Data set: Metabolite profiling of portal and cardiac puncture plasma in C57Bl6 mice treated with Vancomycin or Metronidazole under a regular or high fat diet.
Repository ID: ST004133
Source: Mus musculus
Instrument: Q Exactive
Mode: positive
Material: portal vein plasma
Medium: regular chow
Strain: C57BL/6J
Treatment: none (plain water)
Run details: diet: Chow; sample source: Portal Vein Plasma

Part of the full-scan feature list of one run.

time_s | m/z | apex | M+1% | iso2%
97 | 746.497 | 2.7e5 | 45 | -
97 | 723.422 | 2.2e5 | - | -
97 | 788.280 | 1.9e5 | 51 | -
97 | 469.386 | 1.8e5 | - | -
98 | 530.366 | 2.6e6 | 31 | -
98 | 718.467 | 2.3e6 | 40 | 10
98 | 432.329 | 1.9e6 | 25 | 4
98 | 556.271 | 6.9e5 | 37 | -
98 | 149.022 | 6.9e5 | 10 | -
98 | 518.366 | 6.8e5 | 32 | -
98 | 430.313 | 6.6e5 | 28 | -
98 | 204.086 | 5.7e5 | - | -
98 | 512.282 | 3.9e5 | 23 | -
98 | 790.524 | 3.8e5 | - | -
98 | 397.292 | 3.5e5 | 21 | -
98 | 413.287 | 3.5e5 | 24 | -
98 | 532.381 | 3.4e5 | 34 | -
98 | 345.254 | 2.7e5 | 32 | -
98 | 618.416 | 2.6e5 | - | -
98 | 205.085 | 2.4e5 | - | -
98 | 489.208 | 2.2e5 | 33 | -
98 | 437.284 | 2.1e5 | - | -
98 | 171.137 | 2.1e5 | - | -
98 | 467.225 | 1.8e5 | - | -
98 | 704.452 | 6.7e5 | 39 | 10
98 | 668.250 | 3.2e5 | 42 | -
98 | 429.319 | 2.3e5 | - | -
98 | 506.236 | 1.5e6 | - | -
98 | 279.157 | 8.3e5 | 19 | -
98 | 150.054 | 7.0e5 | 10 | -
98 | 337.141 | 5.4e5 | 17 | 17
98 | 418.313 | 3.7e5 | - | -
98 | 251.045 | 3.1e5 | - | -
98 | 415.228 | 2.7e5 | - | -
98 | 401.287 | 2.6e5 | - | -
98 | 395.204 | 1.9e5 | - | -
98 | 222.096 | 1.8e5 | - | -
98 | 313.141 | 1.8e5 | - | -
98 | 182.080 | 1.8e6 | 10 | -
98 | 156.137 | 1.8e5 | - | -
99 | 343.151 | 8.2e5 | 24 | -
99 | 402.281 | 3.1e5 | - | -
99 | 353.136 | 2.2e5 | - | -
99 | 531.405 | 2.4e6 | 31 | 5
99 | 690.436 | 1.9e6 | 37 | 9
99 | 163.074 | 1.7e6 | 12 | -
99 | 414.225 | 1.1e6 | - | -
99 | 404.298 | 9.5e5 | 23 | -
99 | 321.164 | 8.5e5 | 17 | 11
99 | 116.052 | 5.7e5 | - | -
99 | 164.033 | 5.6e5 | - | -
99 | 299.256 | 5.5e5 | - | -
99 | 590.386 | 4.9e5 | - | -
99 | 507.239 | 4.4e5 | 19 | -
99 | 387.271 | 3.9e5 | - | -
99 | 360.178 | 3.5e5 | 19 | -
99 | 269.097 | 2.9e5 | - | -
99 | 504.277 | 2.9e5 | - | -
99 | 86.096 | 2.4e5 | - | -
99 | 446.235 | 2.2e5 | - | -
99 | 297.056 | 2.0e5 | - | -
99 | 501.339 | 2.0e5 | - | -
99 | 776.508 | 1.8e6 | 45 | 12
99 | 676.420 | 1.1e6 | 38 | 10
99 | 263.126 | 6.5e5 | 21 | -
99 | 227.199 | 5.5e5 | 19 | -
99 | 390.282 | 5.1e5 | - | -
99 | 199.168 | 5.0e5 | 14 | -
99 | 442.168 | 4.7e5 | 19 | -
99 | 373.256 | 4.5e5 | - | -
99 | 762.492 | 4.3e5 | 44 | -
99 | 443.309 | 4.2e5 | 24 | -
99 | 376.266 | 4.1e5 | 26 | -
99 | 604.402 | 3.7e5 | 34 | -
99 | 330.261 | 3.2e5 | - | -
99 | 562.356 | 2.5e5 | 45 | -
99 | 429.282 | 2.4e5 | - | -
99 | 416.297 | 2.2e5 | 43 | -
99 | 225.183 | 2.1e5 | - | -
99 | 716.452 | 2.0e5 | 57 | -
99 | 662.406 | 1.3e6 | 35 | 10
99 | 446.307 | 1.2e6 | 27 | -
99 | 264.052 | 8.8e5 | 11 | -
99 | 184.096 | 8.0e5 | 11 | -
99 | 504.350 | 7.8e5 | 29 | -
99 | 221.152 | 6.6e5 | 19 | -
99 | 279.230 | 4.8e5 | - | -
99 | 578.255 | 3.9e5 | 35 | -
99 | 281.245 | 3.7e5 | 20 | -
99 | 359.240 | 3.4e5 | - | -
99 | 452.334 | 3.3e5 | 29 | -
99 | 576.371 | 3.3e5 | 34 | -
99 | 445.364 | 2.9e5 | - | -
99 | 251.199 | 2.5e5 | - | -
99 | 688.420 | 1.9e5 | 44 | -
99 | 548.341 | 1.9e5 | - | -
99 | 460.322 | 1.9e5 | - | -
100 | 648.390 | 7.1e5 | 35 | -
100 | 223.168 | 7.0e5 | 14 | -
100 | 748.476 | 5.6e5 | 39 | -
100 | 559.380 | 4.6e5 | - | -
100 | 249.110 | 4.1e5 | - | -
100 | 269.245 | 2.7e5 | - | -
100 | 295.224 | 2.6e5 | - | -
100 | 297.240 | 2.6e5 | - | -
100 | 502.261 | 2.2e5 | - | -
100 | 734.270 | 2.1e5 | 51 | -
100 | 541.370 | 1.8e5 | - | -
100 | 604.437 | 1.8e5 | 53 | -
100 | 490.334 | 2.5e6 | 29 | 6
100 | 473.308 | 1.5e6 | 27 | -
100 | 303.229 | 4.6e5 | 26 | -
100 | 590.422 | 3.7e5 | 34 | -
100 | 460.296 | 3.1e5 | - | -
100 | 487.323 | 3.0e5 | - | -
100 | 690.612 | 1.3e6 | 52 | 16
100 | 455.297 | 3.9e5 | - | -
100 | 481.274 | 2.2e5 | - | -
101 | 576.406 | 2.5e6 | - | -
101 | 476.319 | 2.4e6 | - | -
101 | 666.613 | 7.2e5 | 62 | 11
101 | 634.374 | 6.2e5 | 32 | -
101 | 250.036 | 2.8e5 | - | -
101 | 734.461 | 1.9e5 | - | -
101 | 432.292 | 2.7e5 | - | -
101 | 261.110 | 2.0e5 | - | -
101 | 131.533 | 8.4e5 | - | -
101 | 223.987 | 7.0e5 | - | -
101 | 111.020 | 4.7e5 | - | -
101 | 441.281 | 4.6e5 | - | -
101 | 446.251 | 4.4e5 | - | -
101 | 161.131 | 3.5e5 | - | -
101 | 144.981 | 3.4e5 | - | -
101 | 285.092 | 3.0e5 | - | -
101 | 135.116 | 2.5e5 | - | -
101 | 175.147 | 2.4e5 | - | -
101 | 438.194 | 2.4e5 | - | -
101 | 243.209 | 1.9e5 | - | -
101 | 147.116 | 1.8e5 | - | -
101 | 553.331 | 2.8e6 | 36 | 6
101 | 459.292 | 2.1e6 | - | -
101 | 467.258 | 2.0e6 | 26 | -
101 | 383.364 | 9.4e5 | 32 | -
101 | 502.240 | 9.3e5 | 27 | -
101 | 577.410 | 9.2e5 | 19 | -
101 | 477.322 | 6.4e5 | 17 | -
101 | 413.214 | 4.8e5 | - | -
101 | 397.380 | 4.8e5 | 34 | -
101 | 502.334 | 4.4e5 | 33 | -
101 | 516.350 | 3.2e5 | - | -
102 | 391.281 | 2.4e6 | 22 | -
102 | 562.391 | 1.9e6 | 34 | 9
102 | 373.271 | 1.2e6 | 29 | -
102 | 545.365 | 5.1e5 | - | -
102 | 244.131 | 4.5e5 | - | -
102 | 634.447 | 3.6e5 | 42 | -
102 | 614.239 | 2.8e5 | - | -
102 | 381.349 | 2.0e5 | - | -
102 | 355.261 | 2.8e5 | - | -
102 | 527.354 | 2.5e5 | - | -
102 | 648.550 | 2.0e5 | - | -
102 | 371.255 | 2.4e6 | 27 | -
102 | 499.323 | 1.1e6 | - | -
102 | 606.344 | 2.9e5 | - | -
102 | 180.101 | 2.4e5 | - | -
102 | 396.238 | 1.8e5 | - | -
102 | 517.334 | 1.7e6 | 35 | -
102 | 334.220 | 1.6e6 | 16 | -
102 | 353.245 | 1.2e6 | 26 | -
102 | 393.284 | 2.2e5 | - | -
103 | 474.303 | 1.8e6 | - | -
103 | 317.193 | 1.4e6 | 19 | -
103 | 413.250 | 1.4e6 | 22 | -
103 | 539.316 | 5.9e5 | 34 | -
103 | 620.359 | 4.5e5 | 51 | -
103 | 219.194 | 4.0e5 | - | -
103 | 418.276 | 4.0e5 | - | -
103 | 348.235 | 3.8e5 | - | -
103 | 546.362 | 3.3e5 | - | -
103 | 327.251 | 1.8e5 | - | -
103 | 399.235 | 2.1e6 | 25 | -
103 | 439.227 | 1.0e6 | 25 | -
103 | 362.251 | 5.4e5 | - | -
103 | 453.243 | 4.1e5 | - | -
103 | 646.535 | 3.0e5 | 56 | -
103 | 678.399 | 2.4e5 | - | -
103 | 478.202 | 2.3e5 | - | -
103 | 345.261 | 1.9e5 | - | -
103 | 463.228 | 1.8e5 | - | -
103 | 488.319 | 2.2e6 | 32 | -
103 | 458.271 | 1.4e6 | 29 | -
103 | 120.088 | 6.6e5 | - | -
103 | 313.235 | 4.6e5 | - | -
103 | 500.327 | 3.7e5 | - | -
103 | 106.064 | 3.2e5 | - | -
103 | 236.220 | 2.4e5 | - | -
103 | 299.147 | 1.9e5 | - | -
103 | 479.258 | 1.9e5 | - | -
104 | 671.266 | 1.7e6 | 35 | 11
104 | 465.243 | 1.3e6 | 31 | -
104 | 306.189 | 8.2e5 | - | -
104 | 448.323 | 7.6e5 | 28 | -
104 | 449.146 | 6.6e5 | - | -
104 | 345.224 | 5.5e5 | - | -
104 | 451.227 | 4.9e5 | - | -
104 | 415.179 | 4.8e5 | - | -
104 | 415.186 | 4.8e5 | - | -
104 | 606.417 | 4.6e5 | 39 | -
104 | 320.204 | 4.2e5 | - | -
104 | 478.231 | 3.6e5 | - | -
104 | 476.215 | 3.0e5 | - | -
104 | 404.260 | 2.9e5 | - | -
104 | 119.081 | 2.2e5 | - | -
104 | 294.152 | 1.9e5 | - | -
104 | 115.832 | 1.8e5 | - | -
104 | 511.285 | 1.2e6 | 31 | -
104 | 331.245 | 6.1e5 | - | -
104 | 425.212 | 5.5e5 | - | -
104 | 331.209 | 4.7e5 | - | -
104 | 522.235 | 4.6e5 | - | -
104 | 519.334 | 2.0e5 | - | -
104 | 650.639 | 4.8e5 | 49 | -
104 | 647.153 | 2.5e5 | - | -
104 | 315.131 | 2.4e5 | - | -
104 | 385.219 | 1.1e6 | 26 | -
104 | 129.090 | 4.9e5 | - | -
104 | 388.157 | 4.6e5 | - | -
104 | 399.271 | 4.3e5 | - | -
104 | 646.607 | 3.4e5 | - | -
104 | 416.234 | 2.9e5 | - | -
104 | 369.179 | 2.3e5 | - | -
104 | 287.219 | 2.1e5 | - | -
105 | 471.292 | 2.7e6 | 26 | -
105 | 299.219 | 1.1e6 | 19 | -
105 | 277.126 | 9.1e5 | - | -
105 | 430.240 | 6.9e5 | 33 | -
105 | 630.612 | 4.0e5 | 58 | -
105 | 238.179 | 3.6e5 | - | -
105 | 636.624 | 3.2e5 | - | -
105 | 388.266 | 3.1e5 | - | -
105 | 273.215 | 3.0e5 | - | -
105 | 265.178 | 2.8e5 | - | -
105 | 435.311 | 2.6e5 | - | -
105 | 441.245 | 2.5e5 | - | -
105 | 307.188 | 2.3e5 | - | -
105 | 255.063 | 2.2e5 | - | -
105 | 634.607 | 2.0e5 | - | -
105 | 256.189 | 2.3e6 | - | -
105 | 267.170 | 2.2e6 | 11 | -
105 | 648.623 | 1.6e6 | 48 | -
105 | 317.230 | 1.5e6 | 17 | -
105 | 420.293 | 1.2e6 | 25 | -
105 | 431.297 | 1.1e6 | - | -
105 | 597.266 | 9.6e5 | 47 | -
105 | 246.168 | 9.0e5 | - | -
105 | 622.608 | 8.6e5 | 37 | -
105 | 371.204 | 6.8e5 | - | -
105 | 103.800 | 4.5e5 | - | -
105 | 374.251 | 3.8e5 | - | -
105 | 289.162 | 3.5e5 | - | -
105 | 604.598 | 3.0e5 | - | -
105 | 203.090 | 2.6e5 | - | -
105 | 286.199 | 2.1e5 | - | -
105 | 461.271 | 2.1e6 | 25 | -
105 | 392.225 | 2.0e6 | 18 | -
105 | 497.269 | 1.8e6 | 29 | -
105 | 375.198 | 1.1e6 | - | -
105 | 156.137 | 1.0e6 | - | -
105 | 657.250 | 7.2e5 | 37 | -
105 | 403.266 | 6.9e5 | - | -
105 | 385.255 | 6.5e5 | 21 | -
105 | 437.211 | 6.4e5 | - | -
105 | 411.234 | 4.4e5 | - | -
105 | 411.196 | 3.6e5 | - | -
105 | 265.102 | 3.6e5 | - | -
105 | 211.108 | 3.5e5 | - | -
105 | 397.218 | 3.3e5 | - | -
105 | 120.044 | 3.2e5 | - | -
105 | 302.230 | 2.9e5 | - | -
105 | 292.152 | 2.7e5 | - | -
105 | 386.206 | 2.7e5 | - | -
105 | 138.054 | 2.6e5 | - | -
105 | 578.385 | 2.5e5 | - | -
105 | 269.209 | 2.3e5 | - | -
105 | 170.117 | 1.9e5 | - | -
105 | 178.085 | 1.7e6 | - | -
105 | 346.220 | 1.2e6 | - | -
105 | 389.287 | 9.6e5 | 17 | -
105 | 425.249 | 5.7e5 | 29 | -
105 | 139.111 | 4.3e5 | - | -
105 | 620.592 | 3.5e5 | 63 | -
105 | 124.111 | 3.0e5 | - | -
105 | 311.219 | 2.6e5 | - | -
105 | 372.244 | 1.9e5 | - | -
106 | 432.189 | 2.7e6 | 27 | -
106 | 406.277 | 1.2e6 | 30 | -
106 | 371.276 | 8.3e5 | 26 | -
106 | 174.148 | 4.5e5 | - | -
106 | 347.204 | 3.8e5 | - | -
106 | 251.162 | 3.4e5 | - | -
106 | 305.172 | 2.4e5 | - | -
106 | 483.253 | 1.3e6 | - | -
106 | 364.230 | 7.2e5 | - | -
106 | 392.261 | 6.6e5 | - | -
106 | 448.183 | 3.5e5 | - | -
106 | 242.173 | 3.2e5 | - | -
106 | 230.173 | 2.2e5 | - | -
106 | 447.255 | 1.9e6 | 21 | -
106 | 343.209 | 1.4e6 | 25 | -
106 | 469.237 | 1.3e6 | 30 | -
106 | 315.178 | 1.2e6 | 22 | -
106 | 378.209 | 1.1e6 | 15 | -
106 | 371.240 | 9.3e5 | - | -
106 | 358.219 | 9.2e5 | 22 | -
106 | 327.214 | 7.9e5 | 24 | -
106 | 361.183 | 7.5e5 | - | -
106 | 306.225 | 5.3e5 | - | -
106 | 279.111 | 5.2e5 | - | -
106 | 329.147 | 4.8e5 | - | -
106 | 508.204 | 3.4e5 | - | -
106 | 157.121 | 3.0e5 | - | -
106 | 217.142 | 2.9e5 | - | -
106 | 288.215 | 2.6e5 | - | -
106 | 101.059 | 2.3e5 | - | -
106 | 357.188 | 2.3e5 | - | -
106 | 279.120 | 2.1e5 | - | -
106 | 305.220 | 2.1e5 | - | -
106 | 279.193 | 1.8e5 | - | -
106 | 241.178 | 2.7e6 | 18 | -
106 | 332.204 | 1.6e6 | 16 | -
106 | 417.281 | 1.1e6 | 13 | -
106 | 357.261 | 1.0e6 | 20 | -
106 | 228.158 | 1.0e6 | - | -
106 | 318.188 | 1.0e6 | - | -
106 | 350.214 | 9.6e5 | - | -
106 | 273.204 | 8.5e5 | - | -
106 | 389.250 | 8.0e5 | - | -
106 | 375.235 | 7.4e5 | - | -
106 | 357.224 | 6.9e5 | - | -
106 | 274.199 | 5.6e5 | - | -
106 | 295.188 | 4.8e5 | - | -
106 | 268.152 | 4.7e5 | - | -
106 | 272.184 | 4.6e5 | - | -
106 | 325.197 | 4.4e5 | - | -
106 | 409.180 | 4.1e5 | - | -
106 | 203.127 | 3.9e5 | - | -
106 | 253.178 | 3.8e5 | - | -
106 | 631.234 | 3.8e5 | - | -
106 | 347.167 | 3.3e5 | - | -
106 | 255.194 | 3.2e5 | - | -
106 | 655.270 | 3.0e5 | - | -
106 | 347.223 | 3.0e5 | - | -
106 | 115.075 | 2.8e5 | - | -
106 | 339.214 | 2.8e5 | - | -
106 | 290.157 | 2.7e5 | - | -
106 | 401.251 | 2.6e5 | - | -
106 | 454.170 | 2.5e5 | - | -
106 | 693.251 | 2.1e5 | - | -
106 | 298.199 | 1.9e5 | - | -
106 | 330.224 | 1.9e5 | - | -
106 | 121.100 | 1.8e5 | - | -
106 | 168.101 | 1.8e5 | - | -
107 | 415.230 | 2.5e6 | - | -
107 | 218.137 | 1.9e6 | 10 | -
107 | 641.255 | 1.5e6 | 41 | -
107 | 390.208 | 1.4e6 | 26 | -
107 | 276.215 | 1.4e6 | 17 | -
107 | 155.106 | 1.2e6 | - | -
107 | 375.271 | 1.2e6 | 15 | -
107 | 232.153 | 1.0e6 | - | -
107 | 304.173 | 9.5e5 | - | -
107 | 237.147 | 8.8e5 | - | -
107 | 221.116 | 6.9e5 | - | -
107 | 207.137 | 6.0e5 | - | -
107 | 378.246 | 5.1e5 | - | -
107 | 341.229 | 4.5e5 | - | -
107 | 423.196 | 4.3e5 | - | -
107 | 210.147 | 4.3e5 | - | -
107 | 265.141 | 3.9e5 | - | -
107 | 364.193 | 3.9e5 | - | -
107 | 195.137 | 3.5e5 | - | -
107 | 216.158 | 3.0e5 | - | -
107 | 309.203 | 2.9e5 | - | -
107 | 666.634 | 2.9e5 | - | -
107 | 314.202 | 2.8e5 | - | -
107 | 263.162 | 2.7e5 | - | -
107 | 365.192 | 2.6e5 | - | -
107 | 152.106 | 2.6e5 | - | -
107 | 219.136 | 2.6e5 | - | -
107 | 387.235 | 2.3e5 | - | -
107 | 627.239 | 2.1e5 | - | -
107 | 657.284 | 1.8e5 | - | -
107 | 387.199 | 1.4e6 | - | -
107 | 132.044 | 8.1e5 | - | -
107 | 225.147 | 8.0e5 | - | -
107 | 455.222 | 7.7e5 | - | -
107 | 109.101 | 6.7e5 | - | -
107 | 311.181 | 6.4e5 | - | -
107 | 344.203 | 4.3e5 | - | -
107 | 240.166 | 3.6e5 | - | -
